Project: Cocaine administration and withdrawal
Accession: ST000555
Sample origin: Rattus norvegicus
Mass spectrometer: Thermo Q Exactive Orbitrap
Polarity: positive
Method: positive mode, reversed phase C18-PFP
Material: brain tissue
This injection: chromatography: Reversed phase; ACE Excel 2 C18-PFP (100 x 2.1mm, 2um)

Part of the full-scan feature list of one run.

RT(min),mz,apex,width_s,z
3.68,460.3,5.0e4,2,-
3.68,346.2,4.0e4,2,-
3.68,835.4,3.8e4,3,-
3.68,362.2,3.5e4,2,-
3.68,294.2,3.4e4,2,-
3.69,443.4,3.5e4,2,-
3.69,939.8,3.0e4,5,-
3.70,95.3,6.4e4,6,-
3.70,540.4,5.0e4,2,-
3.70,220.0,4.8e4,12,-
3.70,836.4,1.2e5,3,-
3.70,901.6,1.1e5,3,1
3.70,669.5,6.5e4,3,-
3.70,184.1,4.8e4,5,-
3.71,381.9,3.7e4,3,-
3.71,212.5,3.6e4,2,-
3.71,330.1,3.2e4,3,-
3.72,176.1,3.1e4,7,-
3.72,805.6,6.4e4,2,1
3.72,933.5,4.2e4,3,1
3.72,868.0,3.5e4,4,-
3.72,941.2,3.4e4,2,-
3.72,432.2,3.1e4,3,-
3.72,319.2,2.9e4,1,-
3.72,873.5,2.9e4,3,-
3.73,395.5,1.3e5,1,-
3.73,416.2,1.2e5,2,1
3.73,394.6,9.7e4,1,-
3.73,407.1,8.2e4,2,-
3.73,476.7,7.8e4,2,-
3.73,399.9,6.8e4,2,-
3.73,409.1,6.5e4,2,-
3.73,941.8,6.2e4,3,-
3.73,431.0,5.8e4,2,-
3.73,490.1,5.8e4,2,-
3.73,408.1,4.1e4,2,-
3.73,479.0,3.5e4,2,-
3.73,425.7,3.5e4,2,-
3.73,999.5,3.4e4,4,-
3.73,857.8,3.4e4,3,-
3.73,398.9,3.3e4,2,-
3.73,556.7,3.2e4,2,-
3.73,928.9,3.1e4,3,-
3.73,410.1,3.1e4,2,-
3.73,932.8,3.0e4,7,-
3.73,431.9,3.0e4,3,-
3.73,323.0,2.9e4,3,-
3.74,429.9,9.7e4,2,-
3.74,415.5,8.5e4,2,-
3.74,475.5,8.3e4,2,-
3.74,414.7,7.9e4,3,-
3.74,359.2,7.7e4,3,-
3.74,828.3,6.7e4,2,-
3.74,406.2,6.2e4,3,-
3.74,321.0,6.0e4,2,-
3.74,363.2,5.7e4,3,-
3.74,557.7,5.2e4,2,1
3.74,477.8,4.9e4,2,-
3.74,833.5,4.3e4,3,-
3.74,190.1,4.2e4,3,-
3.74,290.0,3.9e4,3,-
3.74,926.3,3.7e4,3,-
3.74,559.7,3.5e4,2,-
3.74,373.1,3.4e4,3,-
3.74,411.0,3.4e4,2,-
3.74,297.3,3.3e4,3,-
3.74,428.9,3.0e4,4,-
3.74,312.6,6.0e4,2,-
3.74,346.3,5.3e4,2,-
3.74,562.3,5.2e4,3,-
3.74,362.2,4.1e4,3,-
3.74,695.7,2.8e4,3,-
3.75,378.0,1.1e5,2,-
3.75,361.2,7.8e4,3,-
3.75,345.2,6.9e4,2,-
3.75,379.0,5.8e4,2,-
3.75,360.2,5.2e4,3,-
3.75,276.2,5.2e4,2,-
3.75,868.8,3.7e4,4,-
3.76,377.0,1.1e5,2,-
3.76,376.1,4.7e4,3,-
3.76,676.6,4.1e4,2,1
3.76,775.6,2.8e4,2,-
3.76,661.0,3.7e4,2,-
3.76,975.1,3.3e4,3,-
3.76,749.7,3.2e4,5,-
3.76,927.9,3.2e4,3,-
3.76,333.3,3.1e4,2,-
3.77,179.5,1.0e5,4,-
3.77,185.2,9.8e4,6,-
3.77,874.5,6.4e4,3,-
3.77,960.0,4.8e4,2,-
3.77,873.9,4.3e4,6,-
3.77,250.1,3.9e4,2,-
3.77,881.4,3.8e4,4,-
3.77,366.4,3.2e4,2,-
3.77,909.8,3.2e4,2,-
3.77,884.9,2.9e4,2,-
3.78,710.5,6.1e4,3,-
3.78,375.2,4.5e4,4,-
3.78,366.0,3.6e4,3,-
3.78,504.3,3.6e4,2,-
3.78,852.5,1.2e5,3,-
3.78,95.2,8.3e4,4,-
3.78,584.4,6.1e4,3,1
3.78,447.7,6.0e4,2,-
3.78,438.3,5.1e4,2,-
3.78,900.2,3.5e4,4,-
3.78,909.0,2.9e4,3,-
3.79,436.9,1.1e5,2,-
3.79,223.1,4.0e4,21,-
3.79,874.9,2.8e4,3,-
3.80,313.1,8.0e4,2,-
3.80,194.1,5.2e4,8,-
3.80,879.5,4.0e4,3,-
3.80,314.2,3.4e4,2,-
3.80,848.9,2.9e4,3,-
3.80,935.3,4.9e4,4,-
3.80,871.5,3.5e4,6,-
3.80,924.8,3.4e4,4,-
3.80,991.6,3.0e4,4,-
3.80,919.1,3.0e4,2,-
3.81,879.1,1.0e5,2,1
3.82,490.1,3.7e4,2,-
3.82,898.8,3.1e4,6,-
3.82,165.1,8.2e4,3,-
3.82,891.0,8.0e4,2,1
3.82,896.5,6.8e4,2,1
3.82,526.4,6.4e4,2,-
3.82,606.5,5.8e4,4,-
3.82,230.1,5.8e4,4,-
3.82,340.3,5.1e4,3,-
3.82,902.7,4.7e4,2,1
3.82,931.7,4.6e4,3,-
3.82,935.0,3.8e4,3,1
3.82,936.1,3.7e4,4,1
3.82,947.1,3.5e4,2,-
3.82,954.6,3.0e4,3,-
3.82,875.7,3.0e4,3,-
3.82,271.2,3.0e4,7,-
3.83,193.2,6.1e4,4,-
3.83,272.0,4.3e4,5,-
3.83,489.3,3.7e4,2,-
3.83,970.4,3.6e4,4,1
3.83,911.1,3.5e4,3,-
3.83,216.1,3.0e4,8,-
3.84,458.8,1.2e5,2,-
3.84,469.8,6.1e4,2,-
3.84,450.3,6.0e4,2,-
3.84,228.1,5.4e4,3,-
3.84,977.0,3.6e4,2,1
3.84,989.9,2.8e4,4,-
3.84,233.2,2.8e4,3,-
3.85,779.6,1.0e5,2,-
3.85,857.5,7.2e4,3,-
3.85,455.3,6.8e4,2,1
3.85,964.4,6.4e4,3,-
3.85,316.2,4.3e4,3,-
3.85,211.1,4.1e4,5,-
3.85,317.2,9.4e4,2,-
3.85,351.0,5.7e4,2,-
3.85,952.8,5.3e4,4,1
3.85,714.8,4.1e4,4,-
3.85,386.2,3.1e4,2,-
3.85,888.9,3.0e4,6,-
3.86,963.4,2.9e4,3,-
3.87,333.2,8.9e4,2,-
3.87,206.2,8.7e4,2,-
3.87,189.1,5.4e4,2,-
3.87,355.2,3.2e4,2,-
3.87,952.2,2.8e4,5,-
3.87,95.5,1.0e5,5,-
3.87,157.2,5.3e4,3,-
3.87,548.5,3.4e4,3,-
3.88,490.1,9.9e4,2,1
3.88,480.7,6.3e4,3,-
3.88,629.1,5.7e4,3,-
3.88,724.8,5.2e4,2,-
3.88,850.6,5.0e4,4,-
3.88,849.8,4.6e4,4,1
3.88,482.5,4.3e4,3,1
3.88,481.5,3.6e4,2,-
3.88,716.2,3.4e4,4,-
3.88,170.2,3.3e4,37,-
3.88,526.5,3.2e4,2,1
3.88,634.1,2.9e4,3,1
3.89,619.9,1.2e5,2,-
3.89,626.0,1.2e5,2,-
3.89,352.1,1.2e5,2,1
3.89,621.0,1.1e5,2,1
3.89,627.0,1.0e5,2,-
3.89,334.2,9.5e4,3,-
3.89,325.3,8.8e4,2,1
3.89,922.8,7.4e4,2,1
3.89,402.1,6.2e4,2,-
3.89,482.2,6.2e4,2,1
3.89,921.2,6.0e4,3,-
3.89,403.1,5.1e4,2,-
3.89,635.8,4.7e4,2,-
3.89,657.2,4.6e4,2,-
3.89,492.0,4.5e4,3,-
3.89,799.5,4.5e4,2,-
3.89,926.6,4.4e4,2,-
3.89,631.4,4.3e4,4,-
3.89,630.2,3.9e4,2,-
3.89,413.2,3.2e4,3,-
3.89,807.2,3.2e4,3,-
3.89,632.3,3.2e4,5,-
3.89,658.1,3.2e4,2,-
3.89,712.6,2.8e4,3,-
3.89,633.4,2.8e4,3,-
3.89,484.2,2.8e4,1,-
3.89,401.1,7.2e4,3,-
3.89,410.2,6.0e4,2,-
3.89,404.1,5.4e4,3,-
3.89,412.2,5.0e4,2,-
3.89,920.2,5.0e4,3,-
3.89,619.2,4.8e4,2,-
3.89,893.1,3.5e4,3,-
3.89,479.7,3.4e4,2,-
3.89,623.7,3.2e4,4,-
3.89,411.2,3.2e4,3,-
3.89,414.2,3.1e4,2,-
3.89,387.1,3.1e4,3,-
3.89,714.0,2.8e4,3,-
3.90,197.1,9.6e4,3,-
3.90,650.5,6.1e4,3,1
3.90,735.3,3.3e4,3,-
3.90,497.9,3.2e4,2,1
3.90,958.1,2.9e4,3,1
3.90,855.5,2.9e4,3,-
3.91,973.4,9.5e4,1,-
3.91,212.9,8.8e4,3,-
3.91,455.4,5.1e4,3,-
3.92,972.7,1.3e5,5,-
3.92,335.2,4.2e4,3,-
3.92,672.7,3.4e4,4,-
3.92,101.2,3.3e4,49,-
3.92,222.1,3.1e4,6,-
3.92,173.0,8.8e4,12,-
3.93,147.0,1.3e5,7,-
3.93,502.9,9.8e4,2,1
3.93,513.9,6.3e4,2,-
3.93,129.2,6.3e4,7,-
3.93,494.2,6.1e4,2,-
3.93,988.6,4.6e4,3,-
3.94,164.1,7.9e4,8,-
3.94,148.1,3.0e4,8,-
3.94,672.3,3.0e4,5,-
3.94,976.1,5.2e4,3,1
3.94,224.1,4.8e4,3,-
3.94,981.8,3.8e4,2,-
3.94,985.2,3.3e4,3,-
3.94,810.8,3.3e4,2,-
3.94,811.9,3.0e4,3,-
3.94,984.4,3.0e4,2,-
3.95,913.2,7.8e4,3,1
3.95,159.2,6.8e4,3,-
3.95,211.3,6.1e4,3,-
3.95,217.1,5.5e4,8,-
3.95,284.0,5.1e4,2,-
3.95,177.0,4.4e4,46,-
3.95,160.3,3.9e4,34,-
3.95,840.9,3.9e4,4,-
3.95,915.7,3.8e4,2,-
3.95,821.6,3.3e4,3,-
3.95,966.1,3.3e4,3,-
3.95,795.5,3.0e4,2,-
3.95,895.1,2.9e4,4,-
3.95,834.0,2.8e4,3,-
3.96,292.9,7.6e4,2,-
3.96,191.2,5.3e4,5,-
3.96,940.7,5.3e4,2,-
3.96,274.1,4.2e4,3,-
3.96,815.1,3.2e4,5,-
3.96,980.0,3.2e4,4,1
3.96,469.2,2.9e4,3,-
3.96,844.7,2.8e4,3,-
3.97,912.3,7.3e4,4,-
3.97,963.8,5.1e4,6,-
3.97,855.7,3.9e4,3,1
3.97,823.2,3.2e4,4,1
3.97,822.3,3.0e4,4,-
3.97,847.2,3.0e4,5,1
3.97,524.8,9.0e4,2,-
3.97,294.2,8.0e4,3,-
3.97,146.3,6.6e4,9,-
3.97,317.2,6.4e4,2,-
3.97,516.4,6.2e4,2,-
3.97,535.8,5.5e4,2,-
3.97,318.2,5.2e4,2,-
3.97,836.9,4.3e4,5,-
3.97,841.5,3.9e4,2,-
3.98,830.6,7.0e4,3,1
3.98,842.2,3.7e4,4,1
3.98,836.0,3.2e4,4,-
3.98,295.2,2.8e4,2,-
3.99,203.1,1.0e5,2,-
3.99,898.0,4.8e4,3,-
3.99,305.2,4.7e4,2,-
3.99,206.4,4.4e4,3,-
3.99,225.1,3.9e4,3,-
3.99,791.9,4.1e4,2,-
4.00,95.4,1.3e5,2,-
4.01,546.7,7.3e4,3,-
4.01,548.5,6.9e4,2,1
4.01,242.0,6.8e4,2,-
4.01,557.8,5.5e4,2,-
4.01,538.1,5.1e4,2,1
4.01,547.4,4.2e4,2,-
4.01,524.1,3.0e4,3,-
4.02,967.1,5.5e4,3,-
4.02,722.7,5.2e4,2,1
4.02,786.5,4.7e4,4,1
4.02,899.4,3.0e4,2,-
4.02,743.6,2.8e4,4,1
4.03,773.9,1.2e5,2,-
4.03,298.2,1.2e5,2,-
4.03,299.3,6.8e4,2,-
4.03,776.8,5.5e4,3,-
4.03,813.0,5.2e4,4,-
4.03,783.2,4.8e4,3,1
4.03,315.1,3.7e4,2,-
4.03,428.4,3.1e4,3,-
4.03,871.3,2.8e4,6,-
4.04,774.5,1.2e5,3,-
4.04,768.8,1.2e5,3,-
4.04,786.0,1.0e5,3,1
4.04,776.1,8.3e4,3,-
4.04,786.9,6.3e4,4,1
4.04,789.0,6.0e4,2,-
4.04,790.3,5.5e4,2,1
4.04,804.1,5.4e4,3,1
4.04,340.3,5.2e4,3,1
4.04,972.9,5.1e4,3,-
4.04,782.6,5.0e4,3,1
4.04,789.8,4.9e4,4,1
4.04,895.6,3.6e4,3,-
4.04,979.5,3.4e4,3,1
4.04,969.9,3.1e4,9,-
4.04,983.7,2.9e4,4,-
4.04,803.1,2.9e4,3,-
4.04,568.9,7.7e4,2,-
4.04,812.4,5.9e4,3,-
4.04,936.6,5.6e4,5,1
4.04,560.3,4.8e4,2,-
4.04,570.5,4.0e4,3,-
4.04,883.2,2.9e4,7,-
4.04,814.3,2.9e4,8,-
4.04,917.1,2.8e4,4,-
4.05,578.1,1.3e5,3,-
4.05,391.0,6.3e4,2,1
4.05,579.9,5.0e4,2,-
4.05,970.9,3.7e4,4,-
4.05,918.5,2.8e4,6,-
4.06,957.4,6.3e4,3,-
4.06,334.2,3.4e4,3,-
4.06,951.8,6.1e4,5,1
4.06,958.0,5.1e4,3,1
4.06,996.4,3.9e4,4,1
4.06,916.6,3.5e4,4,-
4.06,966.8,3.3e4,1,1
4.06,760.5,2.9e4,6,-
4.07,934.6,7.6e4,3,-
4.07,939.5,6.4e4,3,-
4.07,941.6,6.4e4,3,1
4.07,380.3,5.4e4,2,1
4.07,592.6,5.3e4,3,-
4.07,929.3,5.3e4,4,-
4.07,591.5,4.4e4,3,-
4.07,996.0,4.4e4,3,-
4.07,946.8,4.2e4,4,1
4.07,933.8,4.0e4,5,-
4.08,940.2,1.1e5,3,-
4.08,405.8,9.4e4,2,-
4.08,949.1,7.5e4,4,-
4.08,407.2,3.7e4,2,1
4.08,582.3,3.4e4,2,-
4.08,951.1,3.2e4,5,-
4.08,329.5,2.8e4,12,-
4.08,891.8,2.8e4,3,-
4.09,974.5,4.0e4,2,-
4.09,906.9,3.4e4,3,-
4.09,718.0,3.3e4,3,-
4.09,389.2,2.9e4,3,-
4.09,948.5,7.3e4,3,-
4.09,363.1,4.9e4,2,1
4.09,996.9,3.6e4,6,-
4.09,974.9,3.1e4,5,-
4.10,983.2,8.7e4,3,-
4.10,991.4,6.5e4,4,-
4.11,622.1,8.2e4,3,-
4.11,129.2,8.2e4,3,-
4.11,991.9,8.1e4,4,-
4.11,612.9,7.4e4,2,-
4.11,161.1,7.3e4,8,-
4.11,300.2,6.1e4,2,-
4.11,991.1,5.6e4,4,-
4.11,614.5,4.4e4,3,-
4.11,422.1,3.4e4,2,-
